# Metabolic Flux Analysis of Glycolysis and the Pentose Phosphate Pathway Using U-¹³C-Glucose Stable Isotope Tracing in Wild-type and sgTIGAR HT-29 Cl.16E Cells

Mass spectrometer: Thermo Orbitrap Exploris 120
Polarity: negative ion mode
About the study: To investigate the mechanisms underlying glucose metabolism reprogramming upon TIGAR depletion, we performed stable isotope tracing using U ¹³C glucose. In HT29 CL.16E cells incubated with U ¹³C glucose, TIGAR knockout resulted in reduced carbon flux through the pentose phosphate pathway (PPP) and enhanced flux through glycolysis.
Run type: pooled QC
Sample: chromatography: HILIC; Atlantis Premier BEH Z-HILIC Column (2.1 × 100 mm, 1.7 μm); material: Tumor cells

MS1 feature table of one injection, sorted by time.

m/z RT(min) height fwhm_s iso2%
272.8832 5.55 2.5e5 10 -
239.1149 5.55 1.7e5 3 -
303.0074 5.55 1.4e5 2 -
160.0376 5.55 1.3e5 1 -
99.0087 5.56 1.2e6 2 -
221.0043 5.56 2.4e5 2 -
201.9969 5.56 2.0e5 2 -
280.0202 5.56 1.8e5 1 -
139.0013 5.56 1.2e5 2 -
171.0064 5.57 1.2e6 2 -
343.0910 5.57 8.4e5 2 -
814.0431 5.57 5.2e5 4 -
216.9445 5.57 4.7e5 1 -
790.0456 5.57 2.3e5 2 -
421.0656 5.57 1.9e5 4 -
896.0471 5.57 1.6e5 4 -
201.0255 5.57 1.2e6 20 -
229.0117 5.57 1.1e6 2 -
270.9316 5.57 9.1e5 1 -
964.5679 5.57 5.0e5 3 -
347.0398 5.57 3.8e5 3 -
962.0659 5.57 2.4e5 2 -
858.0758 5.57 2.2e5 2 -
880.0558 5.57 2.1e5 3 -
699.0226 5.57 1.5e5 3 -
112.0404 5.57 1.4e5 3 -
201.0709 5.58 1.2e6 2 -
494.0474 5.58 1.1e6 2 -
111.0200 5.58 9.9e5 3 -
942.5851 5.58 9.1e5 3 -
558.0635 5.58 8.0e5 2 -
954.0787 5.58 7.1e5 3 -
328.9371 5.58 6.8e5 2 -
151.5204 5.58 6.6e5 2 -
636.0422 5.58 5.7e5 2 -
961.5652 5.58 5.1e5 2 -
303.0350 5.58 4.7e5 3 -
691.0375 5.58 4.4e5 3 -
203.0741 5.58 3.8e5 2 -
211.0012 5.58 3.8e5 3 -
